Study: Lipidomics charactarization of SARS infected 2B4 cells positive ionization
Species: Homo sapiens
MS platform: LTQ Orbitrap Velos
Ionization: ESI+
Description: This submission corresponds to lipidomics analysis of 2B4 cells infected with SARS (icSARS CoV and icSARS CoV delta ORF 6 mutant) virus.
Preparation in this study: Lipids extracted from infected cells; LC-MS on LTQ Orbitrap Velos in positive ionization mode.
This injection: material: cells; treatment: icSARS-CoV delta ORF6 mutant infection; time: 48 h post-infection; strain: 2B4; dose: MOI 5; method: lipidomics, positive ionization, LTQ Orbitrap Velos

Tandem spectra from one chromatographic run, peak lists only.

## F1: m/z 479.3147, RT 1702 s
[184.088:1]
[223.243:1]
[227.229:2]
[233.152:1]
[237.153:5]
[241.218:2]
[255.293:5]
[265.269:1]
[293.135:6]
[316.310:2]
[367.182:2]
[395.305:1]
[397.391:1]
[409.318:1]
[419.351:1]
[423.249:100]
[424.263:10]
[433.425:3]
[443.362:3]
[460.505:2]
[461.467:16]
[462.415:3]

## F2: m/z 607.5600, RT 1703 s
[135.076:8]
[137.094:7]
[149.068:6]
[151.060:6]
[184.024:15]
[247.198:16]
[248.211:14]
[249.238:9]
[250.313:6]
[265.242:69]
[266.223:74]
[267.239:45]
[268.241:28]
[269.211:6]
[321.257:14]
[322.296:19]
[323.292:8]
[532.528:20]
[533.532:13]
[550.812:6]
[551.521:14]
[589.463:100]

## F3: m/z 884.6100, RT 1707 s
[184.035:8]
[283.004:20]
[508.432:8]
[510.284:7]
[546.254:8]
[603.634:8]
[624.617:22]
[625.533:20]
[627.674:10]
[628.630:9]
[629.692:7]
[671.585:10]
[699.606:7]
[824.692:6]
[825.623:7]
[848.618:16]
[849.646:7]
[855.676:10]
[856.694:8]
[864.954:8]
[866.582:100]
[867.691:16]

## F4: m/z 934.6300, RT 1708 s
[283.144:3]
[286.940:22]
[287.932:3]
[527.392:11]
[637.246:10]
[639.471:6]
[670.615:6]
[673.520:11]
[674.698:34]
[675.524:9]
[693.399:32]
[731.538:30]
[748.897:10]
[749.544:100]
[787.572:19]
[805.512:25]
[843.633:8]
[861.228:9]
[874.569:4]
[899.782:10]
[916.730:22]
[917.716:5]

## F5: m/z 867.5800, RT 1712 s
[184.038:7]
[585.525:11]
[605.667:5]
[606.672:6]
[607.630:15]
[654.643:8]
[655.629:11]
[656.653:75]
[682.683:30]
[688.578:7]
[689.473:11]
[726.222:6]
[729.575:11]
[769.616:19]
[808.706:10]
[811.421:6]
[831.533:10]
[832.642:8]
[833.625:5]
[849.566:100]
[850.590:22]
[859.149:6]

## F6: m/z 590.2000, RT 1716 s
[251.191:7]
[265.248:7]
[273.264:5]
[289.292:6]
[307.243:8]
[339.262:5]
[427.362:7]
[449.414:15]
[515.515:5]
[529.561:6]
[530.491:18]
[531.429:9]
[533.464:7]
[534.366:8]
[553.517:5]
[554.474:7]
[555.485:5]
[559.706:6]
[571.496:32]
[572.559:58]
[573.402:100]
[581.089:5]

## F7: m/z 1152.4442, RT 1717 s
[268.238:12]
[328.290:11]
[605.733:35]
[606.706:28]
[654.675:18]
[720.615:11]
[735.662:19]
[887.422:11]
[943.959:17]
[955.814:11]
[990.881:12]
[996.875:14]
[1004.693:10]
[1069.754:20]
[1070.703:10]
[1079.643:26]
[1089.672:13]
[1095.424:16]
[1108.872:18]
[1125.319:14]
[1134.133:100]
[1134.864:37]

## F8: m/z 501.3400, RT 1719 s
[191.143:89]
[199.052:7]
[203.814:2]
[249.243:2]
[255.115:10]
[270.277:2]
[332.149:3]
[333.151:2]
[371.176:6]
[387.207:3]
[388.211:18]
[389.215:31]
[401.180:11]
[427.240:11]
[444.273:27]
[445.225:3]
[445.278:100]
[463.293:6]
[465.291:9]
[471.382:5]
[472.383:3]
[483.299:4]

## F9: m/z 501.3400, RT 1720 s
[191.108:3]
[443.319:13]
[444.298:100]
[445.248:92]
[446.001:4]

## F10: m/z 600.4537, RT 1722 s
[203.218:4]
[269.213:8]
[270.292:8]
[298.299:3]
[313.245:100]
[314.248:61]
[327.259:8]
[387.316:4]
[425.344:4]
[439.384:4]
[453.404:8]
[467.403:3]
[499.373:4]
[510.383:6]
[539.362:4]
[543.443:10]
[544.362:42]
[564.619:10]
[565.431:5]
[581.887:11]
[582.538:29]
[583.458:52]

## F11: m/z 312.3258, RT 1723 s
[135.135:2]
[149.154:2]
[183.175:4]
[192.174:7]
[199.201:3]
[200.186:3]
[228.180:2]
[238.273:8]
[242.232:5]
[253.220:2]
[255.253:4]
[256.107:12]
[266.231:3]
[267.247:4]
[270.186:4]
[276.273:8]
[277.342:3]
[282.324:4]
[284.150:5]
[293.289:2]
[294.287:100]
[295.292:25]

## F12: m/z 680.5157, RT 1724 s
[182.129:100]
[184.044:15]
[185.186:5]
[199.136:3]
[283.281:3]
[309.279:5]
[311.331:3]
[323.286:3]
[341.195:8]
[342.227:4]
[470.531:3]
[500.530:3]
[582.631:5]
[620.602:4]
[623.341:6]
[624.397:31]
[625.459:3]
[644.531:6]
[645.476:8]
[662.488:63]
[663.405:23]
[673.026:3]

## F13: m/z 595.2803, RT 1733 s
[239.163:21]
[279.105:7]
[280.088:1]
[321.962:49]
[322.769:1]
[539.384:3]
[576.656:3]
[578.173:100]

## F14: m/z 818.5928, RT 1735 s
[183.981:17]
[547.502:2]
[607.549:2]
[631.660:1]
[633.568:5]
[676.469:4]
[703.446:1]
[782.568:2]
[783.672:1]
[784.619:44]
[800.595:100]
[801.657:2]

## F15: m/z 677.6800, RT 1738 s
[184.031:28]
[185.005:6]
[303.262:2]
[304.337:2]
[321.304:6]
[322.387:3]
[323.331:2]
[338.313:52]
[339.319:100]
[340.283:55]
[538.287:2]
[552.318:1]
[580.323:2]
[594.307:2]
[603.450:4]
[617.424:3]
[621.392:10]
[622.476:2]
[647.373:1]
[659.571:7]
[660.436:5]
[661.447:1]

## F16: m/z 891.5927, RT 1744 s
[283.029:10]
[283.929:7]
[507.293:8]
[521.419:15]
[539.300:9]
[592.539:5]
[607.162:14]
[609.458:14]
[629.602:5]
[630.644:11]
[631.581:100]
[680.678:6]
[705.662:12]
[706.591:91]
[707.884:6]
[791.785:5]
[819.424:5]
[845.518:6]
[855.738:8]
[856.569:9]
[873.722:58]
[874.695:15]

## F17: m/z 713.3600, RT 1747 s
[183.908:2]
[311.356:1]
[337.343:3]
[338.325:1]
[339.420:2]
[375.302:2]
[393.208:2]
[454.378:2]
[577.632:4]
[578.472:20]
[579.481:41]
[615.536:1]
[650.320:14]
[653.460:1]
[657.481:5]
[677.501:4]
[678.450:4]
[683.376:4]
[695.396:24]
[696.348:100]
[698.380:1]
[705.164:2]

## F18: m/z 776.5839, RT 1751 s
[184.007:46]
[577.547:12]
[591.542:100]
[592.221:6]
[742.607:2]
[758.587:98]
[759.592:2]

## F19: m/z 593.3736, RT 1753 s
[184.081:11]
[253.250:20]
[265.202:19]
[266.265:19]
[267.210:16]
[298.257:41]
[299.318:18]
[309.224:11]
[311.309:8]
[321.179:14]
[362.296:9]
[459.173:11]
[518.548:12]
[519.416:20]
[536.440:22]
[537.333:100]
[547.460:76]
[557.503:12]
[574.528:19]
[575.464:91]
[576.368:14]
[585.126:27]

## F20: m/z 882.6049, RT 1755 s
[184.089:12]
[283.032:15]
[286.964:8]
[537.560:8]
[544.444:8]
[591.292:6]
[600.644:6]
[610.015:8]
[621.777:9]
[622.583:60]
[623.495:6]
[627.681:8]
[704.071:10]
[723.955:6]
[767.534:7]
[781.539:5]
[795.561:43]
[826.574:7]
[846.146:5]
[847.368:22]
[864.483:100]
[865.545:9]

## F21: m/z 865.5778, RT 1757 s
[463.034:4]
[505.291:4]
[528.131:4]
[538.064:5]
[592.596:7]
[594.597:4]
[596.416:4]
[605.554:27]
[654.635:20]
[679.657:8]
[680.599:100]
[739.812:4]
[778.472:5]
[787.614:4]
[804.662:4]
[806.505:4]
[811.563:4]
[819.615:4]
[830.587:5]
[831.603:4]
[847.612:77]
[848.451:11]

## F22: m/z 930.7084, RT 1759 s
[287.060:24]
[299.078:53]
[546.217:11]
[621.395:8]
[627.407:8]
[632.647:13]
[638.684:10]
[639.432:8]
[647.462:8]
[659.522:19]
[669.533:11]
[670.568:38]
[717.439:11]
[745.655:8]
[793.623:9]
[853.234:10]
[854.652:10]
[861.959:11]
[895.710:13]
[903.419:9]
[912.725:100]
[913.723:29]

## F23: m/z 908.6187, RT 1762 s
[227.228:8]
[255.229:10]
[283.029:11]
[284.030:6]
[286.993:7]
[327.171:6]
[570.319:5]
[580.374:6]
[591.644:5]
[626.527:5]
[647.578:19]
[648.497:100]
[650.655:22]
[653.666:9]
[774.944:8]
[821.511:10]
[864.487:6]
[872.749:6]
[873.821:7]
[890.617:32]
[891.618:14]
[893.591:8]

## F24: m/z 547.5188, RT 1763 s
[209.191:2]
[210.144:100]
[210.866:7]
[227.190:36]
[228.029:1]
[505.309:2]
[512.527:3]
[513.469:2]
[529.540:5]
[530.523:85]
[531.203:4]

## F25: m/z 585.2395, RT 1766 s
[211.116:23]
[339.985:16]
[529.395:5]
[548.681:2]
[549.655:2]
[566.620:5]
[568.149:100]

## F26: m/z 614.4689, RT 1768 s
[203.240:10]
[269.249:20]
[270.202:13]
[271.273:8]
[275.095:14]
[287.223:8]
[327.272:46]
[328.290:23]
[341.221:9]
[355.285:10]
[358.251:9]
[439.394:10]
[467.425:14]
[481.288:23]
[513.391:9]
[558.435:22]
[578.598:11]
[579.411:27]
[595.816:28]
[596.544:72]
[597.464:100]
[606.140:10]

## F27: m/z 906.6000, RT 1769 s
[184.043:9]
[300.999:13]
[309.280:8]
[633.744:8]
[635.689:9]
[644.479:7]
[645.489:10]
[646.608:43]
[693.865:8]
[703.645:9]
[707.660:10]
[765.819:8]
[769.526:7]
[791.432:8]
[827.724:11]
[846.771:10]
[847.590:15]
[862.766:8]
[870.859:9]
[871.657:8]
[888.616:100]
[889.713:28]

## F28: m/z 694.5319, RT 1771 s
[182.136:62]
[183.980:31]
[207.186:2]
[241.208:2]
[253.242:2]
[281.217:2]
[295.269:2]
[301.227:9]
[309.243:13]
[310.317:2]
[311.235:14]
[319.275:28]
[337.252:100]
[340.018:2]
[355.263:12]
[514.538:8]
[532.526:2]
[635.426:2]
[637.517:2]
[638.374:8]
[676.513:21]
[677.416:5]

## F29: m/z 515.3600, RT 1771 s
[119.010:1]
[179.899:1]
[189.972:1]
[225.230:1]
[231.138:1]
[286.036:1]
[347.131:1]
[358.134:1]
[401.206:1]
[402.227:7]
[403.231:12]
[424.214:1]
[433.329:1]
[457.290:2]
[458.290:30]
[459.293:100]

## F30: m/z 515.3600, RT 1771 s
[457.349:12]
[458.336:100]
[459.284:98]
[459.946:5]

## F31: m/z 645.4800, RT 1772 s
[132.052:46]
[133.129:20]
[184.006:15]
[191.140:11]
[285.286:10]
[287.172:17]
[341.277:25]
[342.244:26]
[343.212:11]
[359.337:19]
[360.313:26]
[361.285:12]
[475.348:12]
[571.487:10]
[585.545:12]
[586.454:10]
[589.268:34]
[609.637:12]
[610.443:22]
[626.571:15]
[627.481:100]
[628.447:42]

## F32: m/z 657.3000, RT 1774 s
[159.175:2]
[203.142:3]
[204.068:3]
[215.097:2]
[270.194:2]
[274.145:2]
[292.131:2]
[341.247:6]
[342.278:5]
[369.312:10]
[370.323:14]
[371.260:7]
[372.292:7]
[373.272:4]
[383.271:2]
[582.607:2]
[600.514:3]
[601.492:3]
[622.246:100]
[638.463:4]
[639.620:14]
[640.300:48]

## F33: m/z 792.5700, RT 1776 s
[184.000:1]
[605.579:13]
[606.593:19]
[607.591:100]
[758.624:2]
[774.586:5]

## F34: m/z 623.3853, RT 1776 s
[184.073:15]
[185.078:2]
[399.136:13]
[455.198:62]
[511.261:100]
[567.324:24]
[623.388:2]

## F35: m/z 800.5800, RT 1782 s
[184.010:65]
[194.931:8]
[392.267:3]
[409.251:5]
[461.289:3]
[463.351:3]
[464.346:13]
[482.321:8]
[580.375:28]
[594.439:4]
[606.540:10]
[615.568:23]
[620.432:18]
[627.533:5]
[628.559:10]
[659.596:4]
[764.551:12]
[766.659:6]
[781.638:4]
[782.595:100]
[783.539:4]
[800.571:3]

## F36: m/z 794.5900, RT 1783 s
[184.002:19]
[387.220:5]
[408.267:9]
[495.543:7]
[521.479:17]
[523.503:42]
[528.307:4]
[535.590:9]
[537.497:7]
[549.486:14]
[551.600:7]
[605.651:5]
[606.598:10]
[607.587:66]
[608.594:31]
[609.595:100]
[614.705:6]
[653.563:7]
[759.499:4]
[760.681:7]
[776.554:44]
[777.742:8]

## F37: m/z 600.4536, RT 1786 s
[242.235:4]
[269.250:10]
[270.270:10]
[271.268:5]
[313.237:100]
[314.236:62]
[327.288:8]
[341.240:6]
[355.336:7]
[383.321:5]
[387.286:4]
[439.404:9]
[453.311:9]
[495.427:5]
[513.435:13]
[526.456:4]
[544.433:12]
[563.855:5]
[564.646:9]
[565.546:7]
[582.372:61]
[583.447:61]

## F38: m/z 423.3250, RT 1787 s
[209.113:3]
[227.126:4]
[255.262:2]
[283.226:2]
[311.209:5]
[313.306:3]
[323.281:2]
[339.262:7]
[349.292:3]
[353.216:5]
[355.278:2]
[357.404:3]
[363.336:3]
[367.215:100]
[381.320:3]
[387.429:2]
[395.274:14]
[404.399:4]
[405.301:57]
[406.415:12]
[407.675:4]
[408.293:39]

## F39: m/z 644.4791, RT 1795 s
[132.049:41]
[191.076:13]
[267.194:18]
[285.198:28]
[303.230:16]
[341.271:56]
[342.267:21]
[355.297:41]
[356.289:23]
[359.251:56]
[360.341:16]
[371.189:17]
[469.396:12]
[481.447:17]
[497.405:12]
[585.491:12]
[588.391:22]
[598.564:15]
[609.431:57]
[625.684:17]
[626.588:100]
[627.472:91]

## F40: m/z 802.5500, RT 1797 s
[184.028:26]
[185.002:4]
[203.095:5]
[204.073:3]
[219.129:90]
[220.144:45]
[534.281:2]
[561.415:3]
[581.550:3]
[582.421:4]
[603.566:48]
[617.576:46]
[621.511:4]
[622.443:5]
[661.617:3]
[728.345:2]
[729.431:11]
[766.607:5]
[768.742:3]
[783.802:8]
[784.646:100]
[785.550:39]

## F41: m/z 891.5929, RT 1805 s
[283.124:8]
[505.338:14]
[506.388:6]
[507.297:10]
[538.403:6]
[539.494:12]
[583.362:5]
[592.649:7]
[604.731:5]
[607.385:8]
[609.629:7]
[631.663:48]
[705.599:6]
[706.589:100]
[776.276:6]
[793.826:6]
[847.760:10]
[855.608:6]
[856.689:6]
[873.026:15]
[873.628:64]
[874.645:16]

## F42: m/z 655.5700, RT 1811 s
[145.063:6]
[171.123:5]
[201.135:8]
[203.143:11]
[215.136:8]
[267.237:8]
[297.246:11]
[315.244:8]
[328.064:6]
[341.300:30]
[342.279:6]
[353.296:5]
[369.336:50]
[371.297:36]
[543.311:9]
[581.464:10]
[598.446:18]
[599.358:100]
[600.302:10]
[619.351:7]
[637.593:31]
[638.382:34]

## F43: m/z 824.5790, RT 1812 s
[184.003:23]
[227.142:4]
[255.187:6]
[464.342:4]
[482.406:5]
[523.511:4]
[537.505:8]
[550.565:5]
[551.517:26]
[552.521:6]
[553.620:3]
[565.547:7]
[566.474:4]
[579.644:3]
[611.564:12]
[625.593:18]
[639.591:100]
[765.587:4]
[788.570:7]
[790.639:4]
[806.576:85]
[807.579:7]

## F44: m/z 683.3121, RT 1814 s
[283.254:5]
[297.197:5]
[298.319:4]
[299.225:3]
[309.272:4]
[311.293:10]
[364.302:5]
[383.317:4]
[384.250:4]
[396.408:5]
[500.466:6]
[503.586:3]
[548.391:6]
[549.471:31]
[585.615:4]
[624.426:100]
[627.372:19]
[647.514:6]
[648.572:4]
[664.650:5]
[665.571:48]
[666.446:69]

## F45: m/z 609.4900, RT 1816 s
[95.086:1]
[141.054:2]
[237.112:5]
[281.138:3]
[298.310:98]
[299.314:36]
[337.201:6]
[338.204:3]
[497.240:1]
[552.425:1]
[553.305:1]
[590.477:6]
[591.480:5]
[609.492:100]

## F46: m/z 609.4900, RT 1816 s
[183.987:1]
[237.104:1]
[266.220:1]
[267.236:1]
[279.298:1]
[281.050:2]
[298.283:100]
[299.278:39]
[300.294:2]
[337.151:6]
[338.176:2]
[355.042:4]
[371.046:2]
[497.323:1]
[552.432:1]
[553.327:9]
[576.517:2]
[590.510:17]
[591.512:23]
[592.574:4]

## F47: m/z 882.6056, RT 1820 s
[184.084:10]
[255.153:7]
[283.025:29]
[596.126:6]
[600.784:8]
[621.577:10]
[622.495:87]
[623.638:8]
[627.539:9]
[669.572:9]
[697.515:9]
[723.447:8]
[752.551:12]
[795.589:29]
[796.718:6]
[822.723:6]
[823.888:11]
[829.723:7]
[846.730:18]
[847.722:14]
[864.592:100]
[865.734:14]

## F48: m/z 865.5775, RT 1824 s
[183.994:3]
[505.291:3]
[509.287:2]
[566.658:3]
[578.523:3]
[592.768:3]
[605.665:3]
[654.534:7]
[679.609:8]
[680.600:100]
[695.484:3]
[750.650:3]
[764.386:3]
[767.755:2]
[778.629:6]
[819.708:2]
[821.694:4]
[829.699:3]
[830.574:4]
[847.531:23]
[848.357:12]
[856.867:2]

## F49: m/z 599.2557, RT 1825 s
[203.204:1]
[207.208:1]
[225.167:35]
[269.294:3]
[313.269:45]
[314.333:1]
[339.994:18]
[343.349:1]
[367.409:1]
[542.512:1]
[543.330:6]
[562.517:2]
[563.477:1]
[580.854:6]
[582.145:100]
[583.145:1]
[590.644:1]

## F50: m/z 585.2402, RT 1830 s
[95.085:71]
[109.101:56]
[117.860:32]
[118.077:33]
[123.116:56]
[133.045:41]
[213.022:43]
[298.309:100]
[340.007:58]
[351.074:38]
[374.218:59]
[379.123:40]
[511.017:32]
[546.611:40]
[548.607:93]

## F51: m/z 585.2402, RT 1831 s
[211.153:30]
[269.293:2]
[271.284:1]
[284.248:1]
[297.188:3]
[298.342:5]
[299.322:2]
[311.213:1]
[325.301:1]
[339.998:21]
[374.275:2]
[473.391:2]
[511.414:1]
[528.391:4]
[529.330:14]
[548.679:10]
[549.615:7]
[550.474:1]
[566.468:13]
[567.615:30]
[568.276:100]
[577.096:1]

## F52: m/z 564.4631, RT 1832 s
[221.077:2]
[237.085:1]
[240.050:2]
[254.249:3]
[265.113:11]
[267.229:5]
[270.247:100]
[271.326:2]
[284.096:2]
[288.232:1]
[298.296:6]
[316.319:19]
[321.213:3]
[332.304:2]
[423.366:2]
[458.225:3]
[492.374:1]
[507.500:2]
[508.411:41]
[528.349:17]
[546.468:28]
[547.421:6]

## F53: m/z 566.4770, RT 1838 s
[267.244:2]
[270.246:6]
[271.245:7]
[272.225:3]
[295.169:12]
[298.288:72]
[299.184:3]
[316.291:14]
[338.199:1]
[356.214:7]
[439.324:1]
[440.360:5]
[492.383:1]
[509.454:2]
[510.386:7]
[528.363:6]
[530.385:8]
[548.485:100]
[549.422:8]

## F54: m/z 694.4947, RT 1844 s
[176.076:2]
[184.073:100]
[184.111:2]
[185.076:6]
[186.078:6]
[207.915:2]
[262.253:4]
[298.308:3]
[309.279:28]
[310.284:3]
[311.294:27]
[316.806:2]
[322.167:2]
[326.311:2]
[335.197:2]
[455.151:2]
[470.390:2]
[495.263:8]
[546.070:2]
[549.299:2]
[551.329:9]
[607.386:3]

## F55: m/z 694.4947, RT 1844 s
[184.028:28]
[185.005:3]
[301.236:3]
[309.248:32]
[310.330:4]
[311.254:32]
[319.296:9]
[337.371:23]
[339.780:2]
[423.381:2]
[514.539:9]
[532.510:4]
[582.389:5]
[607.378:100]
[637.380:3]
[638.388:25]
[658.430:4]
[659.462:3]
[666.663:3]
[675.515:2]
[676.505:29]
[677.469:9]

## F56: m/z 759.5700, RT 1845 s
[95.085:2]
[97.101:1]
[109.101:2]
[111.116:1]
[121.102:1]
[123.117:1]
[124.999:1]
[155.010:1]
[184.073:100]
[185.077:13]
[265.253:3]
[267.268:2]
[605.550:24]
[618.519:2]

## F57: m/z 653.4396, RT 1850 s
[159.047:4]
[169.124:5]
[171.054:5]
[199.080:9]
[229.004:5]
[239.193:5]
[251.119:6]
[259.077:9]
[267.188:4]
[341.278:20]
[342.347:6]
[365.185:5]
[367.255:9]
[369.268:9]
[397.186:4]
[515.343:30]
[517.383:27]
[533.359:64]
[597.340:35]
[625.381:6]
[635.402:100]
[636.440:7]

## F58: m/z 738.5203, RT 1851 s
[96.891:1]
[125.001:2]
[132.138:34]
[184.073:100]
[185.077:13]
[185.191:1]
[186.077:5]
[234.293:2]
[397.286:1]
[448.173:2]
[519.186:2]
[632.649:2]
[706.443:1]

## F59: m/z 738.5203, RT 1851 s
[184.029:100]
[185.033:22]
[186.066:5]
[265.294:4]
[303.299:4]
[364.265:20]
[375.266:58]
[439.479:8]
[467.468:12]
[475.493:6]
[476.423:5]
[493.455:6]
[495.451:4]
[498.430:5]
[521.512:5]
[597.573:39]
[598.442:5]
[603.618:5]
[640.643:5]
[703.442:12]
[720.524:72]
[721.603:15]

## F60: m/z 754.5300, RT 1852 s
[184.014:100]
[184.980:28]
[185.999:13]
[364.332:1]
[468.355:1]
[469.329:2]
[481.486:5]
[495.498:4]
[500.386:1]
[509.550:6]
[523.547:2]
[525.427:1]
[537.521:1]
[549.349:1]
[613.508:7]
[656.501:1]
[694.547:1]
[695.459:5]
[698.390:2]
[719.497:3]
[736.568:11]
[737.510:5]

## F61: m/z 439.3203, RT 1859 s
[187.065:2]
[233.104:9]
[243.152:4]
[271.153:2]
[299.250:3]
[313.213:2]
[327.077:20]
[350.379:4]
[355.273:2]
[369.377:3]
[381.340:3]
[382.308:8]
[383.234:100]
[384.162:7]
[393.376:4]
[395.316:3]
[403.229:3]
[411.407:2]
[420.449:7]
[421.347:28]
[422.326:6]
[439.314:98]

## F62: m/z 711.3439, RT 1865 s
[184.064:2]
[319.251:1]
[337.269:3]
[475.353:1]
[581.349:1]
[597.391:9]
[637.400:11]
[655.390:12]
[692.855:2]
[694.289:100]

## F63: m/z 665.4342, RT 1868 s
[443.231:6]
[499.337:4]
[553.307:5]
[591.368:13]
[609.365:52]
[647.429:100]
[648.186:5]
